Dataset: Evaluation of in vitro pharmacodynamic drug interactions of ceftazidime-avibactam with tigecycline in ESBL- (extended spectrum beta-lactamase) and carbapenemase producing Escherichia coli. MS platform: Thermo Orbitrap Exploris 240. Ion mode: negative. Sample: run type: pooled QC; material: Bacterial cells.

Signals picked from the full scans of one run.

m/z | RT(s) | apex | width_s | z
83.025 | 148 | 1.4e6 | 6 | -
141.017 | 149 | 7.5e5 | 29 | -
61.988 | 150 | 1.7e6 | 6 | -
133.992 | 151 | 8.9e5 | 4 | 1
61.018 | 151 | 2.0e6 | 4 | -
167.837 | 151 | 8.8e5 | 16 | -
275.011 | 151 | 5.8e5 | 6 | -
171.832 | 151 | 2.9e5 | 15 | -
277.010 | 151 | 2.6e5 | 6 | -
65.015 | 153 | 1.5e6 | 11 | -
114.936 | 153 | 1.3e5 | 4 | -
168.836 | 155 | 3.1e5 | 13 | -
61.988 | 155 | 1.9e6 | 9 | -
264.030 | 155 | 2.1e5 | 6 | -
83.025 | 157 | 1.8e6 | 9 | -
131.036 | 157 | 1.7e5 | 5 | -
105.046 | 157 | 1.6e5 | 8 | -
94.995 | 158 | 1.3e5 | 8 | -
195.855 | 158 | 1.2e5 | 13 | -
197.852 | 158 | 1.4e5 | 13 | -
174.829 | 158 | 1.0e5 | 13 | -
136.863 | 161 | 9.8e5 | 3 | -
277.010 | 161 | 2.6e5 | 7 | -
145.052 | 163 | 3.9e5 | 3 | -
131.037 | 163 | 2.3e5 | 3 | -
136.863 | 164 | 8.9e5 | 4 | -
340.188 | 165 | 6.4e5 | 9 | 1
134.866 | 165 | 6.1e5 | 8 | -
376.165 | 165 | 1.7e5 | 9 | -
243.062 | 165 | 2.2e6 | 8 | 1
403.184 | 165 | 3.8e5 | 9 | 1
61.018 | 166 | 2.0e6 | 8 | -
279.039 | 166 | 1.4e6 | 8 | 1
123.902 | 166 | 5.6e5 | 23 | -
83.025 | 166 | 2.0e6 | 8 | -
65.015 | 166 | 1.7e6 | 19 | -
145.052 | 166 | 5.0e5 | 3 | -
107.036 | 166 | 4.9e5 | 3 | -
107.045 | 166 | 4.5e5 | 3 | -
171.068 | 166 | 3.4e5 | 6 | -
130.041 | 166 | 3.2e5 | 3 | -
379.101 | 166 | 3.2e5 | 7 | 1
157.052 | 166 | 2.8e5 | 6 | 1
118.041 | 166 | 2.6e5 | 3 | -
82.030 | 166 | 2.4e5 | 3 | -
65.999 | 166 | 2.3e5 | 3 | -
131.037 | 166 | 2.3e5 | 3 | -
163.063 | 166 | 2.2e5 | 7 | -
148.052 | 166 | 1.9e5 | 3 | -
121.052 | 166 | 1.7e5 | 9 | -
122.036 | 166 | 1.6e5 | 3 | -
114.936 | 166 | 1.6e5 | 3 | -
147.068 | 166 | 1.6e5 | 3 | -
136.052 | 166 | 1.6e5 | 4 | -
90.010 | 166 | 1.3e5 | 5 | -
144.057 | 166 | 1.3e5 | 3 | -
66.010 | 166 | 1.2e5 | 4 | -
175.063 | 166 | 1.2e5 | 11 | -
116.026 | 166 | 1.1e5 | 3 | -
134.073 | 166 | 1.1e5 | 4 | -
309.026 | 167 | 3.0e5 | 9 | 1
159.068 | 167 | 2.3e5 | 7 | 1
334.990 | 167 | 2.1e5 | 10 | 1
198.079 | 167 | 1.9e5 | 6 | -
172.063 | 167 | 1.5e5 | 6 | -
213.090 | 167 | 1.5e5 | 6 | -
173.083 | 167 | 1.3e5 | 3 | -
189.078 | 167 | 1.0e5 | 11 | -
121.030 | 168 | 1.1e6 | 8 | 1
293.052 | 168 | 4.4e5 | 9 | 1
136.028 | 168 | 1.3e5 | 8 | -
71.014 | 168 | 1.3e5 | 18 | -
235.983 | 168 | 1.2e5 | 12 | -
232.930 | 168 | 9.4e5 | 11 | 1
236.925 | 168 | 1.2e5 | 11 | -
332.992 | 169 | 4.2e5 | 10 | 1
220.009 | 169 | 1.9e5 | 13 | -
314.209 | 169 | 1.5e5 | 9 | -
115.004 | 170 | 2.6e5 | 11 | -
129.020 | 170 | 1.5e5 | 15 | -
225.090 | 170 | 1.4e5 | 6 | -
183.068 | 170 | 1.2e5 | 3 | -
158.939 | 170 | 1.1e5 | 16 | -
186.079 | 170 | 2.3e5 | 7 | -
145.052 | 171 | 4.4e5 | 4 | -
107.045 | 171 | 3.9e5 | 4 | -
131.037 | 171 | 2.3e5 | 2 | -
105.046 | 171 | 1.8e5 | 4 | -
104.026 | 171 | 1.1e5 | 4 | -
90.010 | 171 | 1.1e5 | 7 | -
116.026 | 171 | 1.1e5 | 4 | -
136.863 | 172 | 8.7e5 | 6 | -
110.976 | 173 | 2.3e5 | 6 | -
194.974 | 173 | 1.2e6 | 11 | -
275.011 | 173 | 7.0e5 | 3 | 1
196.972 | 173 | 4.5e5 | 11 | -
204.935 | 173 | 1.9e5 | 7 | -
101.025 | 173 | 1.5e5 | 14 | -
173.084 | 173 | 1.2e5 | 4 | -
206.933 | 173 | 1.2e5 | 6 | -
180.924 | 175 | 5.1e5 | 4 | -
141.017 | 176 | 7.2e5 | 29 | -
167.837 | 176 | 6.6e5 | 4 | -
145.052 | 177 | 1.7e5 | 4 | -
61.988 | 178 | 2.0e6 | 3 | -
167.837 | 178 | 1.2e6 | 8 | -
169.834 | 178 | 1.1e6 | 10 | -
171.832 | 178 | 4.1e5 | 10 | -
172.830 | 178 | 3.2e5 | 11 | -
170.833 | 178 | 6.5e5 | 11 | -
168.836 | 178 | 4.1e5 | 12 | -
174.829 | 178 | 1.3e5 | 11 | -
172.098 | 179 | 1.2e5 | 9 | -
61.018 | 180 | 1.9e6 | 3 | -
145.052 | 180 | 2.5e5 | 3 | -
157.052 | 180 | 1.9e5 | 8 | -
229.156 | 181 | 6.1e5 | 14 | 1
182.922 | 181 | 4.0e5 | 41 | -
136.863 | 182 | 8.8e5 | 8 | -
275.011 | 182 | 1.4e6 | 3 | 1
203.940 | 182 | 1.3e6 | 14 | -
205.938 | 182 | 6.8e5 | 14 | -
251.995 | 182 | 2.3e5 | 6 | -
294.870 | 182 | 2.2e5 | 8 | -
207.935 | 182 | 2.0e5 | 9 | -
292.872 | 182 | 2.0e5 | 8 | -
253.994 | 182 | 1.2e5 | 5 | -
316.917 | 182 | 1.1e5 | 6 | -
173.829 | 183 | 1.4e5 | 10 | -
180.924 | 183 | 1.0e6 | 14 | -
197.852 | 187 | 1.0e6 | 12 | 1
195.855 | 187 | 7.3e5 | 13 | -
134.866 | 187 | 5.8e5 | 13 | -
201.848 | 187 | 1.5e5 | 13 | -
61.018 | 187 | 2.0e6 | 4 | -
230.766 | 187 | 2.0e6 | 11 | -
146.966 | 187 | 1.7e6 | 5 | -
356.172 | 187 | 1.6e5 | 14 | 1
188.904 | 187 | 1.5e5 | 9 | -
271.888 | 187 | 1.5e5 | 42 | -
238.757 | 187 | 1.2e5 | 14 | -
109.041 | 188 | 1.2e6 | 3 | 1
194.974 | 188 | 1.0e6 | 2 | -
91.030 | 188 | 9.2e5 | 3 | -
145.052 | 188 | 6.9e5 | 3 | -
132.057 | 188 | 6.7e5 | 3 | 1
124.052 | 188 | 6.6e5 | 3 | -
107.045 | 188 | 6.4e5 | 3 | -
107.036 | 188 | 5.9e5 | 3 | -
92.026 | 188 | 4.7e5 | 3 | -
130.041 | 188 | 4.7e5 | 3 | -
157.052 | 188 | 4.4e5 | 3 | -
120.057 | 188 | 4.4e5 | 3 | -
133.052 | 188 | 3.7e5 | 3 | -
196.972 | 188 | 3.6e5 | 4 | -
131.037 | 188 | 3.4e5 | 3 | -
186.079 | 188 | 3.3e5 | 4 | -
118.041 | 188 | 3.2e5 | 4 | -
148.052 | 188 | 2.8e5 | 3 | -
121.052 | 188 | 2.7e5 | 3 | -
105.046 | 188 | 2.5e5 | 3 | -
123.057 | 188 | 2.5e5 | 3 | -
114.936 | 188 | 2.5e5 | 3 | -
147.068 | 188 | 2.2e5 | 3 | -
150.067 | 188 | 2.1e5 | 3 | -
136.052 | 188 | 2.1e5 | 3 | -
134.036 | 188 | 2.1e5 | 3 | -
122.036 | 188 | 2.0e5 | 3 | -
138.067 | 188 | 1.9e5 | 4 | -
134.073 | 188 | 1.9e5 | 3 | -
67.030 | 188 | 1.8e5 | 3 | -
116.026 | 188 | 1.8e5 | 3 | -
104.026 | 188 | 1.7e5 | 3 | -
107.025 | 188 | 1.6e5 | 3 | -
96.057 | 188 | 1.6e5 | 3 | -
144.057 | 188 | 1.5e5 | 4 | -
173.083 | 188 | 1.5e5 | 3 | -
90.010 | 188 | 1.5e5 | 4 | -
172.063 | 188 | 1.4e5 | 8 | -
66.010 | 188 | 1.3e5 | 4 | -
107.038 | 188 | 1.3e5 | 4 | -
162.068 | 188 | 1.3e5 | 4 | -
175.063 | 188 | 1.3e5 | 3 | -
146.073 | 188 | 1.3e5 | 4 | -
177.078 | 188 | 1.2e5 | 3 | -
184.063 | 188 | 1.2e5 | 3 | -
81.046 | 188 | 1.1e5 | 4 | -
225.090 | 188 | 1.1e5 | 8 | -
200.094 | 188 | 1.1e5 | 4 | -
161.885 | 188 | 3.3e5 | 8 | -
161.914 | 188 | 1.9e5 | 8 | -
209.949 | 188 | 1.1e5 | 8 | -
223.873 | 189 | 2.3e6 | 8 | -
250.892 | 189 | 1.6e6 | 6 | -
243.899 | 189 | 1.5e6 | 8 | -
159.887 | 189 | 1.0e6 | 9 | -
245.895 | 189 | 5.7e5 | 8 | -
225.870 | 189 | 4.6e5 | 9 | -
186.906 | 189 | 3.3e5 | 9 | -
249.894 | 189 | 2.4e5 | 6 | 1
162.940 | 189 | 2.0e5 | 9 | -
226.870 | 189 | 2.0e5 | 7 | -
240.902 | 189 | 1.8e5 | 8 | -
163.882 | 189 | 1.4e5 | 9 | -
61.018 | 190 | 2.1e6 | 4 | -
222.874 | 190 | 6.3e5 | 8 | 1
249.841 | 190 | 2.3e5 | 42 | -
161.884 | 190 | 1.8e5 | 6 | -
433.847 | 190 | 1.1e5 | 8 | -
146.966 | 190 | 1.7e6 | 6 | -
121.030 | 190 | 1.3e5 | 31 | -
234.762 | 192 | 1.9e6 | 12 | -
236.759 | 192 | 6.4e5 | 11 | -
61.018 | 192 | 2.0e6 | 7 | -
194.856 | 192 | 8.0e5 | 11 | -
196.853 | 193 | 5.5e5 | 16 | -
136.863 | 193 | 7.4e5 | 6 | -
167.837 | 193 | 5.7e5 | 3 | -
198.851 | 193 | 2.5e5 | 14 | -
275.011 | 194 | 1.2e6 | 4 | 1
227.984 | 194 | 5.5e5 | 5 | 1
145.052 | 194 | 2.8e5 | 4 | -
294.870 | 194 | 2.5e5 | 5 | -
292.872 | 194 | 2.3e5 | 4 | -
251.995 | 194 | 2.1e5 | 5 | -
83.025 | 195 | 1.6e6 | 4 | -
150.067 | 195 | 1.2e5 | 4 | -
65.015 | 195 | 1.4e6 | 24 | -
109.041 | 195 | 7.9e5 | 4 | -
91.030 | 195 | 6.0e5 | 4 | -
132.057 | 195 | 4.5e5 | 3 | -
68.014 | 195 | 3.9e5 | 5 | -
130.041 | 195 | 3.0e5 | 3 | -
120.057 | 195 | 2.8e5 | 3 | -
157.052 | 195 | 2.5e5 | 3 | -
159.068 | 195 | 2.3e5 | 3 | -
186.079 | 195 | 2.2e5 | 3 | -
118.041 | 195 | 2.1e5 | 4 | -
163.063 | 195 | 1.9e5 | 4 | -
148.052 | 195 | 1.8e5 | 3 | -
105.046 | 195 | 1.7e5 | 4 | -
123.057 | 195 | 1.7e5 | 4 | -
131.037 | 195 | 1.6e5 | 4 | -
147.068 | 195 | 1.5e5 | 3 | -
173.084 | 195 | 1.4e5 | 3 | -
121.052 | 195 | 1.3e5 | 5 | -
138.067 | 195 | 1.2e5 | 4 | -
114.936 | 195 | 1.2e5 | 5 | -
134.073 | 195 | 1.1e5 | 3 | -
177.078 | 195 | 1.1e5 | 4 | -
90.010 | 195 | 1.1e5 | 3 | -
144.057 | 195 | 1.1e5 | 3 | -
194.974 | 196 | 1.4e6 | 4 | -
196.972 | 196 | 6.5e5 | 4 | -
171.068 | 196 | 3.8e5 | 4 | -
204.935 | 196 | 2.3e5 | 6 | -
198.079 | 196 | 2.0e5 | 4 | -
312.731 | 196 | 1.8e5 | 4 | -
213.090 | 196 | 1.7e5 | 4 | -
314.729 | 196 | 1.6e5 | 4 | -
206.933 | 196 | 1.4e5 | 6 | -
212.094 | 196 | 1.4e5 | 3 | -
225.090 | 196 | 1.3e5 | 3 | -
172.063 | 196 | 1.2e5 | 5 | -
210.079 | 196 | 1.1e5 | 6 | -
185.084 | 196 | 1.1e5 | 4 | -
310.733 | 196 | 1.0e5 | 6 | -
200.094 | 196 | 1.0e5 | 4 | -
61.018 | 197 | 2.0e6 | 2 | -
129.056 | 197 | 3.7e5 | 13 | 1
134.865 | 198 | 2.1e6 | 26 | -
169.834 | 198 | 1.2e6 | 21 | -
136.863 | 198 | 9.6e5 | 11 | -
141.017 | 198 | 6.3e5 | 3 | -
179.038 | 198 | 1.3e5 | 44 | -
167.837 | 199 | 1.2e6 | 6 | -
163.908 | 199 | 1.0e5 | 3 | -
61.988 | 200 | 1.9e6 | 3 | -
99.009 | 200 | 8.6e5 | 12 | 1
131.036 | 200 | 1.8e5 | 5 | -
61.018 | 201 | 1.9e6 | 3 | -
171.832 | 201 | 4.7e5 | 21 | -
131.035 | 201 | 3.8e5 | 12 | -
83.025 | 202 | 1.8e6 | 6 | -
194.974 | 202 | 1.2e6 | 4 | 1
171.068 | 202 | 3.4e5 | 6 | 1
157.052 | 202 | 2.4e5 | 6 | 1
186.079 | 202 | 2.2e5 | 4 | -
159.068 | 202 | 2.0e5 | 6 | -
198.079 | 202 | 1.4e5 | 8 | -
213.090 | 202 | 1.3e5 | 4 | -
172.063 | 202 | 1.2e5 | 6 | -
173.084 | 202 | 1.1e5 | 8 | -
96.057 | 202 | 1.1e5 | 6 | -
275.011 | 203 | 6.7e5 | 5 | -
145.052 | 203 | 4.2e5 | 6 | 1
132.057 | 203 | 4.1e5 | 6 | -
107.036 | 203 | 3.6e5 | 6 | -
107.045 | 203 | 3.4e5 | 5 | -
277.010 | 203 | 2.9e5 | 5 | 1
130.041 | 203 | 2.7e5 | 6 | -
65.999 | 203 | 1.8e5 | 6 | -
136.052 | 203 | 1.6e5 | 6 | -
122.036 | 203 | 1.2e5 | 6 | -
138.067 | 203 | 1.2e5 | 6 | -
107.025 | 203 | 1.1e5 | 6 | -
61.018 | 203 | 2.0e6 | 6 | -
232.925 | 204 | 1.2e5 | 24 | -
156.913 | 205 | 1.3e5 | 43 | -
269.890 | 207 | 1.3e5 | 43 | -
271.854 | 207 | 1.1e5 | 43 | -
180.924 | 207 | 9.5e5 | 6 | -
136.863 | 207 | 8.7e5 | 4 | -
247.843 | 207 | 5.9e5 | 42 | -
245.845 | 207 | 5.5e5 | 41 | -
172.958 | 207 | 1.8e5 | 27 | -
184.919 | 207 | 1.3e5 | 43 | -
83.025 | 208 | 1.0e6 | 6 | -
173.829 | 208 | 1.6e5 | 22 | -
180.924 | 210 | 8.9e5 | 9 | -
167.837 | 210 | 1.0e6 | 7 | -
180.957 | 210 | 2.9e5 | 116 | -
203.940 | 213 | 1.5e6 | 19 | 1
275.011 | 213 | 1.0e6 | 5 | 1
159.068 | 213 | 2.5e5 | 8 | -
251.995 | 213 | 2.2e5 | 8 | -
204.935 | 213 | 2.1e5 | 11 | -
207.935 | 213 | 2.0e5 | 8 | -
198.079 | 213 | 1.4e5 | 8 | -
134.073 | 213 | 1.2e5 | 8 | -
114.936 | 213 | 1.1e5 | 3 | -
318.915 | 213 | 1.0e5 | 7 | -
65.015 | 215 | 1.1e6 | 4 | -
134.865 | 216 | 2.2e6 | 14 | -
136.863 | 216 | 9.2e5 | 9 | -
61.988 | 217 | 2.2e6 | 18 | -
83.025 | 219 | 1.4e6 | 19 | -
65.015 | 220 | 9.2e5 | 10 | -
136.863 | 220 | 5.2e5 | 10 | -
145.052 | 220 | 2.5e5 | 3 | -
107.045 | 220 | 2.5e5 | 3 | -
131.037 | 220 | 1.3e5 | 3 | -
116.929 | 221 | 2.8e5 | 67 | -
152.030 | 222 | 5.3e5 | 6 | -
61.018 | 223 | 2.1e6 | 3 | -
121.030 | 223 | 1.2e5 | 22 | -
60.017 | 224 | 2.3e6 | 3 | -
61.018 | 225 | 2.0e6 | 4 | -
241.120 | 225 | 1.1e6 | 13 | 1
123.902 | 225 | 6.9e5 | 23 | -
134.895 | 225 | 1.7e5 | 25 | -
236.004 | 225 | 1.7e5 | 22 | -
250.952 | 226 | 2.7e5 | 17 | -
248.925 | 227 | 1.3e6 | 18 | 1
364.982 | 227 | 8.7e5 | 15 | 1
325.042 | 227 | 4.4e5 | 15 | -
252.920 | 227 | 1.5e5 | 18 | -
272.969 | 227 | 1.1e5 | 16 | -
61.018 | 228 | 1.9e6 | 2 | -
214.022 | 228 | 3.1e5 | 21 | 1
341.016 | 228 | 2.9e5 | 14 | 1
152.023 | 228 | 1.8e5 | 16 | -
65.015 | 229 | 2.2e6 | 3 | -
109.041 | 229 | 1.3e6 | 3 | 1
194.974 | 229 | 1.3e6 | 4 | -
91.030 | 229 | 9.8e5 | 3 | -
145.052 | 229 | 8.0e5 | 3 | -
107.036 | 229 | 7.4e5 | 3 | -
132.057 | 229 | 7.1e5 | 3 | -
124.052 | 229 | 6.5e5 | 4 | -
196.972 | 229 | 5.7e5 | 4 | -
68.014 | 229 | 5.3e5 | 3 | -
92.026 | 229 | 4.8e5 | 3 | -
130.041 | 229 | 4.8e5 | 3 | -
118.041 | 229 | 4.2e5 | 3 | -
131.036 | 229 | 4.1e5 | 2 | -
171.068 | 229 | 4.1e5 | 3 | -
133.052 | 229 | 4.0e5 | 3 | -
157.052 | 229 | 4.0e5 | 3 | -
275.011 | 229 | 3.7e5 | 4 | 1
120.057 | 229 | 3.7e5 | 3 | -
159.068 | 229 | 3.5e5 | 3 | -
186.079 | 229 | 3.1e5 | 3 | -
65.999 | 229 | 3.1e5 | 3 | -
148.052 | 229 | 2.9e5 | 3 | -
82.030 | 229 | 2.8e5 | 4 | -
114.936 | 229 | 2.8e5 | 3 | -
136.052 | 229 | 2.8e5 | 3 | -
105.046 | 229 | 2.7e5 | 3 | -
108.021 | 229 | 2.7e5 | 16 | -
123.057 | 229 | 2.6e5 | 3 | -
110.036 | 229 | 2.5e5 | 3 | -
163.063 | 229 | 2.4e5 | 3 | -
134.073 | 229 | 2.2e5 | 3 | -
147.068 | 229 | 2.2e5 | 3 | -
122.036 | 229 | 2.2e5 | 3 | -
150.067 | 229 | 2.2e5 | 3 | -
144.057 | 229 | 2.2e5 | 3 | -
121.052 | 229 | 2.0e5 | 3 | -
116.026 | 229 | 2.0e5 | 3 | -
